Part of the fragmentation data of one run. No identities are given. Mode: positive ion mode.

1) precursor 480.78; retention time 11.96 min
158.96 <35>
178.00 <27>
184.99 <29>
207.06 <27>
240.27 <27>
242.32 <37>
243.94 <28>
244.00 <30>
254.28 <33>
256.26 <34>
263.12 <30>
270.32 <34>
274.99 <27>
338.17 <38>
343.12 <29>
413.28 <29>
441.29 <46>
478.40 <39>
478.53 <51>
478.78 <40>
480.43 <27>
480.55 <999>

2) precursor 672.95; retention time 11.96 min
109.08 <87>
226.95 <215>
227.97 <91>
242.93 <82>
263.23 <94>
265.96 <93>
312.30 <91>
331.76 <91>
384.39 <84>
401.94 <109>
408.22 <82>
424.86 <87>
494.58 <132>
537.93 <96>
601.82 <94>
641.98 <80>
642.92 <93>
669.46 <228>
669.96 <271>
670.47 <166>
670.61 <401>
672.62 <999>

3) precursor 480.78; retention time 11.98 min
146.12 <60>
180.08 <54>
226.25 <58>
228.26 <48>
242.28 <54>
243.28 <62>
254.28 <63>
256.26 <54>
312.32 <54>
411.11 <33>
422.42 <50>
441.29 <58>
442.29 <63>
445.28 <63>
462.47 <69>
478.28 <45>
478.35 <63>
478.54 <41>
479.26 <57>
480.55 <999>

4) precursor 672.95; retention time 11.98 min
150.13 <87>
158.96 <145>
164.10 <93>
172.95 <70>
174.94 <82>
226.95 <157>
284.26 <72>
311.30 <72>
334.87 <75>
362.91 <75>
400.36 <89>
401.33 <70>
498.91 <93>
566.88 <72>
632.37 <72>
634.90 <70>
669.47 <136>
669.98 <150>
670.45 <147>
670.61 <531>
671.41 <73>
672.63 <999>

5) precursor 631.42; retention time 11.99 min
137.29 <74>
158.96 <442>
159.97 <81>
162.94 <79>
213.05 <102>
216.92 <76>
226.63 <91>
226.95 <999>
227.95 <89>
244.51 <79>
294.94 <182>
361.02 <71>
362.92 <485>
363.94 <73>
430.91 <421>
443.23 <83>
498.90 <180>
499.90 <73>
628.56 <69>
629.54 <78>
631.11 <268>
631.43 <101>

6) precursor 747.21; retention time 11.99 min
135.00 <95>
158.96 <99>
200.95 <190>
226.94 <155>
237.14 <103>
252.87 <85>
268.97 <105>
279.16 <116>
320.86 <83>
411.18 <87>
430.92 <105>
642.95 <107>
705.49 <95>
706.82 <91>
709.30 <97>
709.38 <999>
710.39 <293>
711.38 <277>
728.41 <116>
744.83 <241>
746.85 <607>
747.04 <122>

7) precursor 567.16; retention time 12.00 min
76.93 <37>
93.97 <41>
158.96 <147>
226.95 <686>
227.01 <40>
227.95 <56>
254.27 <53>
282.31 <46>
291.20 <36>
294.94 <214>
362.86 <55>
362.93 <999>
428.97 <36>
430.91 <456>
431.92 <61>
498.91 <81>
522.57 <46>
564.37 <50>
564.52 <46>
564.61 <71>
565.49 <40>
565.61 <43>

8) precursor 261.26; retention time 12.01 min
73.42 <64>
95.13 <60>
107.37 <57>
179.00 <75>
198.31 <60>
201.36 <66>
233.27 <72>
259.08 <58>
259.11 <120>
259.28 <69>
260.95 <66>
261.10 <69>
261.13 <999>

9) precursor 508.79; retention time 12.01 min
55.71 <85>
158.97 <111>
226.25 <75>
226.95 <126>
243.28 <93>
254.28 <77>
256.26 <191>
257.26 <83>
270.32 <75>
285.30 <93>
287.19 <85>
299.32 <77>
310.31 <79>
342.15 <87>
371.16 <156>
372.17 <79>
433.54 <85>
449.21 <79>
473.16 <97>
505.51 <87>
505.53 <81>
508.54 <999>

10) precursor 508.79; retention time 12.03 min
107.98 <39>
124.02 <40>
193.88 <37>
216.92 <51>
226.95 <42>
256.26 <75>
262.88 <47>
284.29 <113>
308.89 <41>
371.19 <48>
437.23 <40>
439.15 <74>
442.77 <52>
446.05 <42>
450.51 <38>
478.27 <45>
506.08 <61>
506.53 <90>
506.57 <61>
508.47 <42>
508.55 <999>
508.58 <334>

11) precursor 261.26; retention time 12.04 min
139.62 <68>
155.65 <60>
173.47 <79>
180.98 <131>
188.99 <55>
202.76 <87>
227.17 <58>
234.15 <65>
259.09 <57>
259.12 <68>
261.02 <58>
261.07 <60>
261.13 <999>

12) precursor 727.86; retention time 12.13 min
158.96 <63>
200.95 <61>
221.11 <61>
226.95 <145>
271.17 <66>
299.88 <61>
320.86 <56>
420.88 <57>
456.79 <52>
458.78 <78>
660.59 <59>
685.43 <262>
686.44 <127>
687.44 <81>
724.44 <78>
724.66 <57>
725.45 <98>
725.53 <153>
725.64 <71>
726.04 <58>
727.50 <999>
728.01 <635>

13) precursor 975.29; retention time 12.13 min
119.08 <94>
158.96 <275>
187.01 <102>
226.95 <999>
227.95 <137>
362.92 <518>
363.93 <201>
388.87 <92>
430.91 <344>
494.57 <161>
498.90 <197>
566.90 <131>
634.87 <137>
656.79 <113>
702.86 <384>
703.49 <111>
703.88 <143>
770.85 <153>
838.83 <209>
839.82 <157>
906.83 <119>
975.62 <119>

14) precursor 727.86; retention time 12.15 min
119.08 <62>
135.09 <71>
217.08 <72>
219.09 <65>
226.95 <247>
229.12 <72>
430.90 <131>
444.34 <71>
456.84 <71>
458.93 <60>
592.81 <94>
658.61 <132>
660.80 <77>
685.44 <340>
686.44 <324>
687.44 <64>
724.75 <72>
725.47 <67>
725.93 <74>
727.50 <999>
727.78 <86>
728.01 <562>

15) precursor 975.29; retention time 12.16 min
158.96 <140>
212.58 <80>
226.95 <999>
227.95 <74>
268.96 <70>
294.94 <168>
362.93 <360>
430.92 <123>
466.53 <163>
498.90 <89>
566.90 <130>
632.27 <66>
634.88 <84>
646.60 <72>
662.99 <64>
702.86 <190>
741.88 <79>
770.85 <163>
770.95 <72>
838.84 <171>
840.83 <66>
944.31 <67>

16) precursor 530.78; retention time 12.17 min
158.96 <35>
226.95 <227>
239.13 <16>
294.97 <14>
299.17 <16>
318.31 <19>
352.80 <14>
353.05 <16>
362.93 <27>
366.15 <17>
430.91 <25>
431.25 <16>
451.79 <22>
452.30 <16>
464.28 <15>
467.28 <16>
487.83 <16>
502.87 <20>
525.31 <15>
528.52 <22>
528.55 <39>
530.53 <999>

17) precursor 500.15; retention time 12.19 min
90.98 <86>
97.67 <50>
158.96 <161>
211.98 <50>
226.95 <999>
227.95 <67>
228.95 <66>
272.95 <52>
343.93 <50>
362.92 <223>
363.92 <60>
430.91 <72>
464.23 <52>
466.51 <50>
495.60 <52>
496.57 <67>
496.74 <60>
497.58 <219>
497.85 <51>
498.34 <49>
498.48 <50>
500.52 <151>

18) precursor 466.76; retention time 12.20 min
54.02 <13>
116.99 <12>
139.06 <19>
173.42 <15>
226.95 <52>
240.27 <17>
243.29 <13>
287.07 <14>
292.96 <13>
294.93 <17>
328.94 <15>
342.62 <14>
362.92 <15>
398.98 <16>
415.72 <13>
428.27 <13>
463.77 <14>
464.31 <15>
464.51 <32>
466.53 <999>
466.82 <45>
467.02 <13>

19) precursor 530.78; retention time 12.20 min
90.97 <42>
107.97 <40>
124.08 <39>
137.11 <41>
158.96 <87>
226.95 <276>
257.20 <47>
294.94 <42>
295.10 <46>
326.08 <41>
329.25 <33>
362.94 <86>
363.93 <38>
422.88 <51>
471.22 <42>
487.17 <44>
527.33 <45>
527.85 <42>
528.39 <44>
528.55 <88>
529.05 <37>
530.52 <999>

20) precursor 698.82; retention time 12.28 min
135.00 <81>
158.02 <76>
158.96 <174>
206.15 <81>
226.95 <999>
294.94 <123>
311.30 <130>
352.89 <76>
362.92 <216>
430.91 <461>
431.92 <127>
442.38 <79>
467.54 <78>
496.93 <81>
498.90 <197>
498.95 <85>
566.89 <306>
663.88 <79>
698.49 <354>
698.66 <79>
698.82 <84>
698.99 <275>

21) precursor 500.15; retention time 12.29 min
52.61 <44>
59.39 <36>
85.88 <37>
158.96 <281>
226.95 <999>
227.95 <57>
228.95 <35>
243.28 <35>
253.63 <46>
294.94 <53>
299.12 <35>
301.90 <35>
362.92 <206>
430.92 <58>
453.22 <36>
453.51 <38>
460.46 <49>
493.29 <36>
496.57 <82>
497.58 <105>
498.58 <42>
500.52 <110>

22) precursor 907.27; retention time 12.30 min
158.96 <208>
226.95 <999>
227.95 <52>
294.94 <110>
362.92 <257>
369.83 <58>
430.91 <164>
466.23 <50>
498.90 <130>
566.89 <174>
607.31 <52>
634.88 <431>
635.89 <52>
636.94 <54>
702.87 <252>
703.87 <50>
770.86 <480>
771.86 <59>
838.84 <130>
873.86 <56>
903.55 <59>
904.58 <63>

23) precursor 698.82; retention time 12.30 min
56.16 <55>
153.56 <68>
158.96 <127>
159.97 <73>
226.95 <999>
294.94 <187>
311.29 <60>
311.93 <59>
362.93 <145>
427.87 <60>
430.91 <315>
498.90 <100>
566.88 <350>
624.84 <59>
630.87 <60>
634.88 <88>
696.64 <141>
698.49 <273>
698.56 <115>
698.63 <80>
698.68 <97>
698.99 <328>

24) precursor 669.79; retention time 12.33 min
158.96 <378>
226.95 <999>
228.95 <90>
265.96 <92>
283.26 <185>
294.94 <107>
362.93 <331>
371.16 <115>
430.91 <364>
447.90 <101>
456.87 <92>
465.21 <107>
498.91 <234>
600.36 <95>
613.56 <130>
666.44 <95>
667.40 <166>
669.40 <105>
669.47 <189>
669.56 <97>
669.64 <92>
669.96 <255>

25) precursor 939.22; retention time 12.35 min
125.06 <115>
125.27 <80>
158.97 <265>
216.92 <102>
219.01 <90>
226.95 <999>
245.57 <115>
270.98 <84>
294.94 <141>
362.93 <186>
373.86 <77>
430.91 <250>
529.01 <93>
566.89 <86>
603.53 <88>
627.08 <84>
634.88 <250>
702.87 <159>
810.02 <88>
903.65 <79>
904.61 <80>
936.92 <80>

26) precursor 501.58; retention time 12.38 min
59.05 <45>
71.33 <61>
79.74 <48>
106.63 <40>
136.32 <41>
158.96 <168>
159.60 <44>
184.90 <59>
226.54 <40>
226.95 <999>
294.94 <168>
304.60 <66>
320.86 <48>
362.92 <147>
363.93 <50>
388.85 <44>
430.91 <41>
437.20 <45>
459.26 <59>
499.36 <41>
501.34 <95>
501.46 <41>

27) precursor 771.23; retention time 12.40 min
67.95 <76>
158.96 <403>
159.96 <76>
205.98 <79>
226.95 <999>
227.96 <78>
263.12 <166>
294.94 <191>
330.73 <85>
362.93 <308>
430.91 <658>
466.55 <133>
498.90 <833>
499.91 <128>
553.37 <76>
566.89 <201>
567.90 <150>
634.88 <156>
702.86 <113>
768.72 <78>
770.85 <197>
771.49 <148>

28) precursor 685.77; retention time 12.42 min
226.95 <13>
227.95 <7>
282.98 <6>
299.08 <7>
301.29 <6>
362.93 <18>
426.80 <6>
430.91 <10>
494.55 <6>
495.26 <9>
511.11 <8>
613.97 <6>
650.92 <8>
669.12 <7>
673.96 <6>
680.79 <8>
683.43 <16>
685.44 <999>
685.59 <7>
685.63 <14>
685.79 <6>
685.93 <6>

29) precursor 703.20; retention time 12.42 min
130.88 <68>
156.98 <68>
158.96 <441>
159.97 <72>
200.02 <69>
226.95 <999>
227.95 <157>
362.93 <339>
363.92 <107>
430.91 <968>
431.91 <120>
466.52 <76>
494.57 <69>
495.27 <115>
498.89 <335>
500.91 <80>
566.89 <233>
634.88 <106>
663.45 <81>
669.95 <73>
701.40 <210>
703.56 <69>

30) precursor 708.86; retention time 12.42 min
158.96 <110>
226.90 <112>
226.95 <191>
267.83 <121>
430.91 <108>
432.93 <105>
439.20 <165>
446.83 <119>
495.26 <999>
496.27 <393>
497.27 <184>
551.33 <318>
552.33 <226>
553.33 <138>
607.39 <123>
633.60 <110>
663.45 <654>
664.46 <310>
665.46 <125>
676.79 <112>
705.80 <222>
708.51 <685>

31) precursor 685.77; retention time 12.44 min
226.95 <7>
683.43 <5>
685.44 <999>

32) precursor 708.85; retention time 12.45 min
158.96 <108>
202.07 <50>
226.95 <125>
383.14 <49>
439.20 <232>
440.20 <169>
495.26 <999>
496.27 <429>
497.27 <169>
551.33 <681>
552.33 <160>
575.49 <52>
607.39 <293>
608.39 <157>
609.40 <60>
663.45 <752>
664.46 <342>
665.45 <142>
697.95 <53>
705.47 <69>
706.49 <63>
708.51 <712>

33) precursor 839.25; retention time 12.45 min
136.09 <56>
138.05 <61>
158.96 <161>
175.12 <72>
226.95 <999>
227.95 <80>
228.95 <133>
235.13 <59>
263.13 <56>
294.94 <89>
359.23 <58>
362.93 <167>
430.91 <261>
493.55 <52>
498.91 <120>
525.81 <53>
566.88 <290>
634.88 <191>
686.43 <55>
702.86 <319>
770.85 <101>
839.64 <67>

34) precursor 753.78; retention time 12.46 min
94.06 <127>
146.11 <126>
162.94 <60>
226.95 <191>
376.91 <62>
388.86 <59>
566.89 <68>
685.43 <999>
685.58 <65>
686.43 <327>
687.43 <89>
693.35 <71>
703.52 <67>
709.37 <410>
709.48 <58>
710.38 <313>
711.38 <257>
712.39 <100>
713.40 <84>
753.43 <106>
753.55 <79>
753.58 <62>

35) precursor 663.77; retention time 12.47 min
158.96 <256>
189.02 <95>
226.75 <97>
226.95 <370>
358.07 <81>
362.93 <413>
383.14 <434>
384.14 <221>
430.91 <107>
439.20 <593>
440.20 <211>
495.26 <999>
496.27 <235>
549.92 <85>
551.33 <119>
552.33 <145>
607.39 <211>
608.39 <192>
627.92 <90>
661.45 <109>
661.48 <154>
663.45 <904>

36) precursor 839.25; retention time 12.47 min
158.96 <88>
173.08 <154>
174.12 <58>
175.12 <69>
176.14 <69>
179.06 <50>
193.08 <53>
226.50 <51>
226.95 <999>
227.95 <127>
294.94 <73>
362.92 <129>
430.91 <215>
498.90 <179>
566.89 <160>
567.89 <60>
634.87 <59>
685.45 <59>
702.86 <193>
703.86 <67>
770.85 <98>
837.53 <54>

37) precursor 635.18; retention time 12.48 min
121.20 <57>
156.98 <62>
158.96 <334>
226.95 <999>
227.95 <91>
252.31 <58>
278.29 <54>
294.94 <156>
340.37 <60>
347.16 <55>
362.92 <509>
363.93 <85>
430.91 <571>
431.91 <73>
497.92 <55>
498.90 <184>
566.88 <66>
570.89 <79>
598.41 <62>
632.44 <128>
633.41 <66>
635.43 <97>

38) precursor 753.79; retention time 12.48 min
94.07 <69>
226.95 <86>
265.96 <41>
352.88 <38>
362.93 <74>
369.42 <46>
390.23 <50>
404.93 <39>
430.91 <54>
495.28 <50>
530.82 <38>
685.44 <999>
686.44 <509>
687.44 <117>
688.46 <42>
709.37 <204>
710.38 <97>
711.37 <207>
712.38 <76>
751.46 <43>
753.43 <101>
754.06 <49>

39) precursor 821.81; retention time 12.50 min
135.10 <59>
141.30 <53>
156.12 <60>
157.10 <58>
158.96 <167>
161.11 <167>
161.29 <65>
163.13 <66>
164.14 <53>
226.95 <55>
294.94 <67>
362.92 <68>
488.32 <57>
494.28 <57>
620.35 <54>
685.43 <999>
686.44 <582>
687.43 <193>
688.47 <77>
695.29 <62>
702.87 <64>
726.46 <90>

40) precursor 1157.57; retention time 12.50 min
90.97 <27>
158.97 <36>
199.94 <32>
210.56 <28>
226.95 <122>
256.27 <27>
315.22 <28>
352.89 <28>
362.93 <40>
430.91 <55>
493.98 <37>
494.56 <999>
495.57 <462>
496.57 <76>
497.56 <45>
498.90 <137>
651.86 <28>
685.43 <40>
686.43 <32>
1022.27 <27>
1086.24 <46>
1155.40 <38>

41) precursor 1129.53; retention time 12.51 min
226.95 <122>
362.93 <34>
368.88 <31>
388.18 <32>
420.88 <34>
430.91 <38>
432.84 <30>
447.90 <30>
466.46 <32>
466.53 <999>
467.54 <380>
468.54 <64>
503.30 <31>
517.56 <38>
552.32 <38>
566.88 <41>
631.32 <33>
685.43 <68>
686.45 <45>
718.85 <38>
796.03 <34>
1126.80 <44>

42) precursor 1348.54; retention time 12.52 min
159.04 <19>
197.24 <16>
227.06 <65>
431.12 <16>
622.55 <17>
685.77 <999>
685.87 <26>
686.15 <15>
686.77 <589>
686.86 <19>
687.77 <187>
688.78 <32>
691.05 <15>
701.74 <20>
704.78 <19>
727.82 <19>
972.44 <15>
1017.06 <15>
1192.34 <19>
1244.38 <16>
1332.38 <17>
1348.54 <340>

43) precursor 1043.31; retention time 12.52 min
159.04 <375>
227.06 <999>
295.08 <117>
296.08 <127>
363.10 <469>
382.27 <100>
383.47 <260>
384.47 <102>
387.66 <102>
431.12 <544>
432.14 <106>
499.14 <170>
567.15 <151>
567.18 <178>
635.19 <156>
685.77 <133>
703.21 <123>
763.19 <102>
771.22 <350>
907.26 <340>
934.63 <125>
1043.29 <102>

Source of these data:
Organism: Cyanobacteria
Acquired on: maXis
Study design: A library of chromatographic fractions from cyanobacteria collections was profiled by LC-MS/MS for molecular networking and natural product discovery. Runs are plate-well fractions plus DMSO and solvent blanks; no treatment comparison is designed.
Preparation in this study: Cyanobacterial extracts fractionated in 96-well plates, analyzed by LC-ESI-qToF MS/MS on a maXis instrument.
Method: LC-ESI-qToF MS/MS, maXis
Study: Cyanobacteria
